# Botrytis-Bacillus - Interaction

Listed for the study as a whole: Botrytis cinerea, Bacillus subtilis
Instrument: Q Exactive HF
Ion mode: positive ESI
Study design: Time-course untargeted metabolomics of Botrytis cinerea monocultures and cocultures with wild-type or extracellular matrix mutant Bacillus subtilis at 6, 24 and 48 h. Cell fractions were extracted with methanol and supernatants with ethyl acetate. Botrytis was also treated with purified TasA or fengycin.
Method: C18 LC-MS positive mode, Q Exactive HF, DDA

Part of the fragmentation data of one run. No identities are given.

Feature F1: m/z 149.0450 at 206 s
strong (above 33% of base peak):
73.0476	91.0579	93.0370	149.0450
medium (8-33%):
63.0090	65.0394	75.0268	115.9698	121.0284

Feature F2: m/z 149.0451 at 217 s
strong (above 33% of base peak):
73.0474	75.0268	91.0580	93.0370	149.0449
medium (8-33%):
61.9362	77.0855	115.9702	121.0290

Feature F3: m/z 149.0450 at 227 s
strong (above 33% of base peak):
73.0474	91.0580	93.0374	121.0286	149.0444
medium (8-33%):
75.0267	83.9694	115.9702

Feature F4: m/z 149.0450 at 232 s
strong (above 33% of base peak):
73.0474	75.0267	91.0579	93.0370	149.0452
medium (8-33%):
71.0792	107.9067	115.9707	121.0288

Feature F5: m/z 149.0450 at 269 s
strong (above 33% of base peak):
73.0474	91.0579	93.0372	149.0447
medium (8-33%):
75.0270	121.0287

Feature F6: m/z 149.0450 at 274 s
strong (above 33% of base peak):
73.0473	75.0269	91.0580	93.0375	121.0286	149.0441
medium (8-33%):
51.9610	65.0392	101.9977	121.0389

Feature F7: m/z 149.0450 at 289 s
strong (above 33% of base peak):
73.0474	91.0579	93.0370	149.0450
medium (8-33%):
65.0393	75.0267	121.0284

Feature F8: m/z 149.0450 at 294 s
strong (above 33% of base peak):
73.0474	91.0580	93.0368	149.0451
medium (8-33%):
65.0393	75.0267	121.0288	121.0396

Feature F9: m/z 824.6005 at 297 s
strong (above 33% of base peak):
74.0971	376.2595
medium (8-33%):
449.3488
weak (below 8%):
188.7834	224.2216	224.2431	303.7588	376.2071	449.5114	610.6488

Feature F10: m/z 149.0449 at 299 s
strong (above 33% of base peak):
91.0580	93.0372	121.0287	149.0450
medium (8-33%):
73.0474	75.0266	77.0063

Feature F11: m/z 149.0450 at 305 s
strong (above 33% of base peak):
73.0474	91.0580	93.0371	121.0286	149.0446
medium (8-33%):
65.0390	75.0267	88.8637	107.0502	121.0394

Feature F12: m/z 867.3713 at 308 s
strong (above 33% of base peak):
453.1677
medium (8-33%):
224.2175	224.2389
weak (below 8%):
151.8267	321.8086

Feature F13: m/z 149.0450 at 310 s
strong (above 33% of base peak):
73.0475	91.0581	93.0370	121.0286	149.0453
medium (8-33%):
65.0392	75.0268	76.0198	121.0384

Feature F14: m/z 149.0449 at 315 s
strong (above 33% of base peak):
73.0474	75.0267	91.0580	93.0368	121.0283	149.0444
medium (8-33%):
78.9983	121.0390

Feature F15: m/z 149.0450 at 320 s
strong (above 33% of base peak):
73.0474	91.0579	93.0371	121.0287	149.0442
medium (8-33%):
75.0268	89.0479

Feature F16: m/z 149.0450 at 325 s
strong (above 33% of base peak):
73.0473	91.0579	93.0375	121.0286	149.0451
medium (8-33%):
75.0268	122.0422

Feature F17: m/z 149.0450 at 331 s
strong (above 33% of base peak):
73.0474	91.0579	93.0369	149.0448
medium (8-33%):
65.0852	75.0267	76.1072	93.0703	121.0289

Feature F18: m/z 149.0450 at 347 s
strong (above 33% of base peak):
73.0475	91.0580	93.0371	121.0287	149.0453
medium (8-33%):
61.0120	65.0394	75.0265	111.0439	121.0393

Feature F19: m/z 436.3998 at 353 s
strong (above 33% of base peak):
74.0971
medium (8-33%):
219.1180	219.1438
weak (below 8%):
56.0503	57.0707	131.9473	303.3412	310.1448

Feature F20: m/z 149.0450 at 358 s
strong (above 33% of base peak):
73.0472	91.0580	121.0285	149.0451
medium (8-33%):
72.0895	75.0269	93.0370	121.0387	130.9862

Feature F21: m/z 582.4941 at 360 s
strong (above 33% of base peak):
74.0971
medium (8-33%):
57.0707	224.2556	224.2787
weak (below 8%):
257.0354	292.9088	378.8278

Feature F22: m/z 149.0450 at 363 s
strong (above 33% of base peak):
73.0472	91.0575	93.0370	121.0284	149.0441
medium (8-33%):
65.0394	75.0267	115.1326

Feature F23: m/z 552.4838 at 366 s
strong (above 33% of base peak):
74.0971	218.1200
medium (8-33%):
57.0706
weak (below 8%):
78.0511	85.0639	146.9424	303.3372	470.7823

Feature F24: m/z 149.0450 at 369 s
strong (above 33% of base peak):
73.0475	75.0269	91.0577	121.0289

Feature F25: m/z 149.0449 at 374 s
strong (above 33% of base peak):
60.9232	91.0578	109.0575	121.0285	149.0451

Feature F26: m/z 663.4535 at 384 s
strong (above 33% of base peak):
327.0781	383.1410	439.2033	495.2661	551.3282
medium (8-33%):
57.0706	607.3891
weak (below 8%):
55.0283	251.0454	303.3239

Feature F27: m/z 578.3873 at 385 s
strong (above 33% of base peak):
74.0971
medium (8-33%):
57.0705
weak (below 8%):
91.1240	203.8628	366.8427

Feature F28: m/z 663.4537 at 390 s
strong (above 33% of base peak):
327.0781	383.1409	439.2038	495.2664
medium (8-33%):
57.0706	551.3286
weak (below 8%):
55.0281	55.0311	224.2599	607.3860

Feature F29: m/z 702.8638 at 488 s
strong (above 33% of base peak):
90.9771	158.9642	226.9516
weak (below 8%):
61.9131	238.2112	303.3168	362.9249	467.8549

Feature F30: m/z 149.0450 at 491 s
strong (above 33% of base peak):
73.0474	91.0580	93.0370	121.0289	149.0450
medium (8-33%):
66.0564	98.9371	113.8729	133.0563

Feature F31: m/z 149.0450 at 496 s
strong (above 33% of base peak):
91.0579	149.0448
medium (8-33%):
63.0626	73.0472	75.0267	93.0370	93.0550	104.8745	110.8547	121.0282

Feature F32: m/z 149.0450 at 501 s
strong (above 33% of base peak):
73.0475	91.0580	93.0374	149.0441
medium (8-33%):
75.0265	113.9639	121.0288

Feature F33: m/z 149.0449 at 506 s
strong (above 33% of base peak):
73.0474	75.0270	91.0578	93.0370	149.0445
medium (8-33%):
72.9379	107.9061	115.9704	121.0289	143.9267

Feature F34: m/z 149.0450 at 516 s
strong (above 33% of base peak):
73.0473	91.0579	93.0373	115.9702	149.0447
medium (8-33%):
75.0268	107.9064	121.0283	131.9745	143.9271

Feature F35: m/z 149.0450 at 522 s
strong (above 33% of base peak):
73.0474	91.0579	93.0370	115.9701	149.0448
medium (8-33%):
75.0269	107.9065	116.9661	121.0286	143.9273

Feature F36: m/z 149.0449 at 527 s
strong (above 33% of base peak):
73.0475	75.0268	91.0580	93.0373	107.9062	115.9703	143.9272	149.0452
medium (8-33%):
116.9669	121.0287

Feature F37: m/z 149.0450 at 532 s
strong (above 33% of base peak):
73.0474	91.0579	93.0373	115.9700	149.0441
medium (8-33%):
75.0267	107.9064	116.9662	121.0284	143.9272

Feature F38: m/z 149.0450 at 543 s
strong (above 33% of base peak):
73.0474	91.0579	93.0373	115.9705	149.0447
medium (8-33%):
75.0268	107.9064	116.9665	121.0285	143.9273

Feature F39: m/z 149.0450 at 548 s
strong (above 33% of base peak):
73.0475	91.0579	93.0373	115.9703	149.0451
medium (8-33%):
75.0267	107.9064	121.0288	138.9858	143.9271

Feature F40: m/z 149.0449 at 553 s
strong (above 33% of base peak):
73.0475	91.0579	93.0375	115.9703	149.0448
medium (8-33%):
75.0267	107.9064	116.9663	121.0286	138.9864

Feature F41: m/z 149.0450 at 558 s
strong (above 33% of base peak):
73.0475	91.0579	93.0373	115.9703	149.0449
medium (8-33%):
75.0267	107.9063	121.0290	138.9864	143.9272

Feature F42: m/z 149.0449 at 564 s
strong (above 33% of base peak):
73.0473	91.0580	93.0371	149.0448
medium (8-33%):
75.0266	107.9066	115.9703	116.9662	121.0286	138.9855

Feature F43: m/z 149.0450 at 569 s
strong (above 33% of base peak):
73.0475	91.0580	93.0377	115.9703	149.0449
medium (8-33%):
75.0269	107.9060	116.9661	121.0289	138.9859

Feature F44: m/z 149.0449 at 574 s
strong (above 33% of base peak):
73.0473	75.0268	91.0580	93.0370	149.0449
medium (8-33%):
107.9059	115.9702	116.9664	121.0284	131.0327

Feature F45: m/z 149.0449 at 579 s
strong (above 33% of base peak):
73.0473	91.0579	93.0372	149.0446
medium (8-33%):
75.0266	107.9064	115.9700	116.9665	121.0286	138.9859

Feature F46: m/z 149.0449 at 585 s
strong (above 33% of base peak):
73.0474	91.0581	93.0374	149.0451
medium (8-33%):
75.0267	107.9064	115.9703	121.0289	138.9868	143.9774

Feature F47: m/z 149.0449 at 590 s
strong (above 33% of base peak):
73.0475	91.0580	149.0448
medium (8-33%):
75.0268	93.0370	115.9703	116.9672	121.0287
weak (below 8%):
55.0633	138.9857

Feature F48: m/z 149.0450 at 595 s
strong (above 33% of base peak):
73.0476	91.0579	93.0372	149.0449
medium (8-33%):
75.0268	115.9701	116.9665	121.0288	138.9869	143.9775
